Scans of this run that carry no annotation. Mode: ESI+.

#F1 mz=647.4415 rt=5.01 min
89.0583:82 117.0741:20 133.0834:116 171.1373:999 172.1391:127 173.1441:38 177.1051:42 271.1359:21 629.4117:164 630.4069:26 644.0131:34 647.4358:151

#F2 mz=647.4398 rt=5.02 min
91.0557:28 109.1030:39 133.0841:101 140.0594:35 151.9824:34 162.1276:27 171.1380:999 172.1404:127 177.1074:61 191.1034:30 193.1962:28 197.1204:26 217.0914:30 235.7965:33 238.0703:25 267.2047:27 331.1813:26 345.1967:31 430.7272:27 431.0526:35 434.2324:26 457.2447:39 463.1595:26 469.2417:32 469.3297:31 501.3081:31 568.0207:36 603.2705:30 629.4078:180 630.4226:67 631.4042:43 644.0126:48 645.0198:27 645.3640:35 645.4122:31 647.4409:231

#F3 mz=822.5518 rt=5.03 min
115.0722:78 123.0763:74 133.0868:154 159.1005:60 171.1367:999 205.1069:68 229.1070:41 242.0108:41 259.1891:55 265.1467:53 293.8727:82 296.0295:86 314.2096:55 315.0027:43 319.1175:47 323.1818:45 333.1939:49 343.1200:49 344.1367:66 379.0106:49 384.2530:64 404.0081:55 429.2666:45 477.1309:66 503.1857:62 523.1849:43 523.2820:53 546.3510:49 718.4730:43 722.4976:51 761.5074:70 762.4938:45 769.2097:53 805.5142:99 819.3057:64 822.5416:682

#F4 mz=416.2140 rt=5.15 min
119.0846:999 120.0881:112 129.0542:40 135.0802:160

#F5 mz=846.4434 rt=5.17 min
119.0839:453 120.0878:26 129.0545:36 135.0801:246 136.0849:25 281.1399:168 282.1412:35 293.2872:21 415.2111:999 416.2134:226 417.2241:29 432.2391:244 433.2355:71 437.1447:21 437.1932:380 438.2051:39

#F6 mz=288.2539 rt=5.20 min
88.0759:294 106.0849:999 118.0825:153 145.8991:84 215.0674:76 227.1999:291 228.2075:102 242.2465:701 269.1088:80 270.2443:87 288.2579:836

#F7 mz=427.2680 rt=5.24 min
119.0139:48 159.1178:40 162.1062:47 198.0520:38 211.1757:38 216.0594:61 227.1961:53 229.1622:60 231.0651:33 239.1608:68 242.0836:38 251.1855:38 254.2445:128 255.2547:53 275.1257:33 285.1983:57 285.2425:999 285.7740:42 286.2463:294 288.1130:40 305.2133:37 315.1256:33 322.9095:37 355.0570:40 357.1472:50 373.2671:35 375.2924:40 380.1336:55 389.1303:35 397.4355:53 408.2489:170 409.2466:38 409.2977:61 411.3264:66 422.1351:66 425.2943:60

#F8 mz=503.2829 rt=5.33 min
97.0950:47 99.0807:37 133.0998:33 144.1040:65 159.1133:43 161.1273:50 165.1241:47 185.1351:40 200.1199:65 207.1794:32 247.1418:50 247.1675:99 264.2065:33 287.1328:42 301.2154:37 334.2148:30 337.2977:33 357.1915:57 369.3048:35 379.2658:45 381.2506:35 397.3575:50 399.2369:55 408.1636:43 417.1727:62 423.1744:40 426.3179:35 442.2688:47 457.2671:109 458.2773:45 459.1599:50 469.7555:53 483.3098:48 501.2859:60 501.3259:87 503.2811:999

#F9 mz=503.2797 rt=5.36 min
97.0651:60 117.0676:83 119.0824:78 123.1155:80 129.1003:60 132.0545:55 142.0679:58 142.9374:63 145.0195:83 149.1329:78 165.0861:68 179.1134:58 190.1613:50 211.1384:93 247.1677:50 259.0771:78 307.1805:100 364.2168:50 369.2564:60 380.2864:65 411.2515:65 413.1525:60 427.1996:80 433.1253:55 447.2693:50 455.3770:63 457.1096:85 457.2684:90 458.1743:85 458.2897:60 485.2527:73 485.3222:93 485.3651:70 501.3196:73 501.3556:60 503.2848:999

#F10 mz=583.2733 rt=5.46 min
87.0402:62 91.0514:35 93.0685:39 113.0348:40 131.0884:48 138.1326:32 142.0233:43 156.0701:37 159.1142:85 171.1366:78 174.1361:44 183.1139:32 185.9550:40 202.1650:44 221.0619:34 241.1989:62 261.1915:31 343.1991:82 364.2144:42 403.2258:103 427.0158:44 434.7890:39 461.2489:84 463.2249:97 464.2386:69 469.1673:47 471.1599:40 521.2729:70 523.2483:181 525.9700:34 533.2562:53 565.3762:34 580.2817:61 581.1997:36 581.2946:571 583.2758:999

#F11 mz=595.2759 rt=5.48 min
119.0871:150 122.0714:63 123.0523:100 135.1228:68 144.1039:97 149.1343:74 150.0947:118 207.1407:58 210.1193:79 215.1007:66 257.1892:63 274.1960:68 275.2040:66 275.2340:63 296.0677:58 299.2436:60 303.2385:66 324.0867:71 335.1659:68 359.2194:58 369.2881:58 415.2085:113 475.2311:63 504.8228:63 515.0386:74 523.5170:58 535.2455:131 536.2573:110 543.5128:60 569.2394:74 575.2878:58 592.4773:60 592.8243:97 593.3226:71 593.3983:71 595.2795:999

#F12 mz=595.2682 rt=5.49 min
81.0695:70 117.0900:70 119.0870:183 129.0679:82 160.1231:76 221.1172:52 226.2221:97 234.9939:91 263.1068:73 289.1847:192 291.2011:55 294.1983:85 329.0870:70 333.1932:55 352.9734:52 355.1833:55 366.1516:55 394.1988:79 395.2701:55 405.3388:82 431.7010:55 434.2837:67 437.3010:55 439.1103:70 460.2212:100 475.2204:97 479.2905:58 480.2450:70 488.3332:73 512.1724:55 526.0896:52 535.2569:110 536.2454:97 575.4006:64 593.3746:64 595.2661:999

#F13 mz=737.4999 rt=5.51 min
89.0530:48 103.0412:42 125.0971:55 139.1117:39 143.0836:72 155.1080:58 157.0970:58 158.1042:55 169.0939:45 178.1199:42 221.1163:44 227.0718:48 235.1115:44 239.1462:69 297.1396:69 297.1851:89 371.1634:108 387.8548:55 395.2249:55 402.1401:48 417.1469:41 419.2340:66 423.1767:66 437.1882:75 477.2616:64 482.8827:64 527.3056:47 556.2708:66 614.3477:42 663.2986:56 697.3761:52 719.3392:42 722.6154:48 734.3801:63 735.3229:73 737.5065:999

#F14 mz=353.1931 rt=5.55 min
81.0687:35 95.0838:61 105.0713:18 129.0706:24 131.0896:16 149.1341:16 151.1458:35 152.1459:25 163.1412:17 171.0077:15 199.1658:14 211.1738:26 233.1486:23 257.9830:17 271.1907:15 273.2035:24 291.1667:14 291.1894:16 293.1664:145 294.1734:34 294.2837:13 314.2562:15 331.1882:12 351.1772:15 351.2128:145 353.1899:999

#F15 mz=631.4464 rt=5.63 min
89.0591:34 133.0837:45 199.1686:999 200.1718:161 613.4216:117 614.4212:31 631.4463:180

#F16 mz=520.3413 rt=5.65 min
105.0756:77 115.0755:86 117.0682:68 119.0896:65 134.0996:65 149.1343:82 157.1239:102 159.0984:70 183.1031:70 184.0715:356 186.0734:100 186.1117:65 199.1677:158 203.1129:116 237.2199:63 275.1989:70 285.8487:102 323.2328:130 345.1768:72 402.2319:75 418.2396:75 455.1896:72 457.1699:68 459.2926:163 461.2473:217 472.1782:114 476.1848:109 503.3186:112 511.3076:65 513.3357:79 515.4100:72 517.2957:999 517.7870:61 517.9182:93 518.3003:440 520.3447:659

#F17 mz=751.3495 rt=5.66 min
101.0661:104 121.1006:101 131.0711:97 155.0794:160 175.1489:125 177.1144:170 185.1356:246 191.0915:118 205.1127:170 243.1831:184 244.1436:104 251.1790:101 271.1907:97 311.1208:104 371.1518:108 387.1469:111 452.3180:139 458.2683:118 522.8264:101 543.0202:101 554.3517:97 569.3226:125 571.6519:90 614.3688:97 631.3170:274 634.4680:101 691.3336:454 692.3555:180 714.6229:90 727.7159:94 730.3525:114 731.3326:114 735.9056:90 749.3320:101 749.4637:180 751.3452:999

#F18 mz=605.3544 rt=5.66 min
89.0584:51 133.0848:35 147.1149:26 200.1686:32 207.0673:93 209.0933:30 214.1440:26 237.1009:30 241.0881:37 272.2021:28 279.1544:27 301.6854:62 336.9283:46 356.1302:31 357.8756:36 365.1603:28 371.1122:32 397.1072:26 399.1137:56 403.1786:42 437.1821:31 443.7002:42 449.2911:27 465.3405:37 510.9627:47 524.2943:28 542.2709:30 547.3341:72 551.8414:56 555.3608:28 578.0284:52 591.2719:35 591.4054:27 603.3481:65 603.4121:56 605.3503:999

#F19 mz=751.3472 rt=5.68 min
113.0593:117 137.1358:162 138.0904:103 169.0994:148 189.1235:96 191.0936:114 209.1298:114 227.2062:145 259.1476:127 293.2192:203 300.2001:110 309.2221:127 313.2459:131 511.3627:100 533.2928:110 557.2831:100 564.3640:131 567.2609:103 571.2831:134 608.0162:145 619.8533:103 631.3096:155 647.4341:117 671.5023:110 691.3207:190 693.3255:165 695.3718:100 720.7174:141 726.1451:107 726.4216:100 746.4011:107 748.3952:134 749.4316:127 749.4769:207 749.6735:107 751.3478:999

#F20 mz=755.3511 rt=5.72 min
123.0855:158 155.0839:108 159.0963:111 169.1014:155 170.0906:104 189.0331:111 192.0606:101 210.1186:108 211.1483:101 237.1238:104 257.2315:104 267.1427:121 302.1657:101 313.2151:128 395.2230:148 453.2551:151 455.2488:114 515.2603:185 516.2748:135 563.5865:104 575.2984:151 591.3801:104 633.3336:256 635.2999:269 670.1732:151 693.3446:141 695.3167:464 695.3557:286 696.3116:141 731.3182:131 749.3497:158 751.3800:188 753.0469:114 753.3667:999 753.4990:175 755.3509:659

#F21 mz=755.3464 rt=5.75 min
159.1166:51 169.0639:54 188.1476:55 189.0980:51 253.1952:59 283.2245:51 343.1031:59 375.2436:52 393.2415:106 453.2621:137 454.2668:51 488.3419:52 489.2388:59 509.2887:60 513.3023:68 515.2596:57 517.3378:67 573.3134:54 576.2854:57 576.3701:52 631.3758:54 633.3080:78 635.3069:145 636.3060:95 693.3263:155 693.3413:174 694.3475:127 695.3310:274 695.3802:62 696.3246:178 745.4339:70 751.4116:55 753.2700:59 753.3695:559 753.4999:106 755.3522:999

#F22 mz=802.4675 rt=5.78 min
109.1010:37 141.0589:57 155.0686:33 175.1344:62 185.1376:57 227.2013:34 276.1683:40 282.2762:37 313.2747:57 314.2841:35 325.1884:36 329.8645:59 340.8116:34 372.0807:38 412.6956:33 415.2192:95 416.2293:38 429.2922:44 433.2318:441 434.2325:79 435.2379:43 438.1659:33 454.2814:51 476.2083:36 476.2741:999 477.2792:335 478.2718:69 478.3014:78 536.0685:40 560.3469:43 655.3306:40 655.4302:37 680.3684:50 712.7786:38 782.8004:36 789.8944:43

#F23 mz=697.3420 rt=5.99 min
89.0620:72 101.0571:54 102.0663:59 117.0605:72 165.0834:65 177.1096:130 210.1137:65 243.1626:68 247.7404:70 253.1922:57 255.2121:70 295.6919:55 321.0849:63 361.1693:55 397.2350:122 455.2855:57 457.2835:55 461.2605:57 465.2712:63 474.9211:67 495.0877:57 515.3059:155 517.2891:78 518.2745:74 565.3159:67 575.3126:148 576.3162:55 577.3116:152 577.7775:94 579.3468:59 584.8217:57 635.3380:146 636.3425:187 637.3329:191 695.3610:975 697.3470:999

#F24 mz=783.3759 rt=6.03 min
89.0580:76 131.0838:76 153.0622:72 157.1021:74 169.0932:67 171.1188:81 183.1215:98 187.1548:67 199.1668:93 221.1500:67 241.1917:95 244.1302:81 352.0751:119 395.2421:69 420.2598:72 451.2098:86 462.2912:67 482.3188:83 483.2713:107 543.2241:72 601.3301:76 603.3033:129 642.4039:143 720.3433:124 720.3858:69 721.3784:122 721.3964:107 723.3094:76 723.3718:320 730.3937:86 759.3710:124 779.3819:255 780.3942:184 780.9731:76 781.3968:989 783.3842:999

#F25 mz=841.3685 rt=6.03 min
115.0525:291 135.0840:217 159.1162:257 185.1245:417 219.1453:200 221.1351:223 236.1322:280 279.2157:228 280.2161:234 294.9308:194 297.2193:217 339.2339:314 341.2353:302 385.1697:228 400.2612:194 419.2436:314 465.2370:217 482.2696:211 539.3024:263 541.2800:331 599.3102:348 601.3041:245 659.3510:474 661.3481:331 719.3663:200 721.3498:622 779.3967:325 780.3766:223 781.3534:896 782.3430:228 784.4696:228 837.3888:394 837.4934:211 837.9940:263 838.4066:205 839.3964:999

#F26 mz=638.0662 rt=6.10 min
87.0425:293 89.0595:635 102.0665:201 115.0741:143 121.0665:216 124.0775:137 133.0845:999 134.0894:133 146.0945:274 147.0825:182 165.0900:248 177.1088:445 188.1057:160 199.1259:150 210.1183:218 221.1376:203 232.1293:225 239.1452:135 243.1522:130 247.2047:366 254.1445:158 291.2287:383 309.1938:312 355.2270:145 407.2030:199 459.2747:160 515.2971:135 630.7285:133 631.4014:184 634.9302:180 635.3429:353 635.3960:163 635.9136:169 636.0246:135 636.0680:479 636.4029:464

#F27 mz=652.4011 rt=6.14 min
87.0434:157 89.0584:999 121.0638:303 127.1500:96 133.0841:915 144.0773:201 146.0900:100 149.0981:124 155.0969:115 164.1043:102 165.0931:112 166.0888:342 168.1065:127 177.1111:495 188.1056:118 210.1199:159 221.1407:361 232.1257:146 247.2053:167 271.1668:119 287.1794:96 291.2371:224 300.1863:121 309.1751:112 355.2313:157 363.1827:100 407.1995:265 495.2465:124 603.0172:115 645.0705:147 645.4091:141 646.7150:127 649.4293:109 649.7696:108 650.7432:303 652.3954:882

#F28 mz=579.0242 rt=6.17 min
80.0542:125 85.0994:463 89.0601:959 117.0891:131 121.0644:377 124.0808:120 127.1457:128 131.0699:205 133.0847:878 144.0771:125 146.0903:162 165.0879:250 166.0916:405 168.1061:131 177.1113:999 188.1049:270 199.1252:427 210.1167:252 221.1375:359 232.1262:168 247.2039:213 265.1642:154 287.1762:121 291.2326:322 311.2031:229 333.2175:192 355.2245:129 407.2083:146 451.2327:259 495.2603:281 571.6946:161 572.3801:131 573.3528:141 574.0190:143 577.3735:150 579.0197:490

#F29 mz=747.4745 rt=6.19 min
80.0529:23 85.1017:20 87.0430:50 89.0594:198 121.0632:30 124.0820:40 133.0853:280 134.0896:28 147.0781:26 165.0880:25 177.1106:139 199.1262:36 221.1372:44 227.2003:999 228.2039:135 243.1485:28 247.2051:65 265.1632:30 291.2321:70 335.2562:37 451.2332:35 551.3076:31 729.5020:88 735.9808:22 736.4862:34 738.4631:29 744.4992:134 744.9965:109 745.4982:74 747.4750:288

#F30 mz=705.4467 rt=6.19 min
85.1011:42 87.0419:35 89.0596:226 117.0894:25 121.0639:30 127.1477:27 131.0674:38 133.0855:254 144.0772:24 165.0883:38 175.0976:39 177.1107:186 188.1038:34 199.1261:74 221.1375:102 227.2002:999 228.2021:207 229.2117:31 243.1502:42 247.2043:52 265.1636:64 291.2303:55 309.1898:33 335.2545:27 451.2288:43 495.2520:27 507.2800:42 685.4701:67 686.4771:38 694.4292:91 694.9307:54 695.4502:25 702.4982:489 702.9455:552 703.4480:505 703.4984:193

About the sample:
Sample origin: Homo sapiens
Instrument: maXis impact HD
Material: stool (fecal swab)
Extract: 90% ethanol-water
Method: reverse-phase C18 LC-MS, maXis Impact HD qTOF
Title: American Gut Phase 1 - Metabolomics
Keywords: human, stool, fecal, metabolome
MassIVE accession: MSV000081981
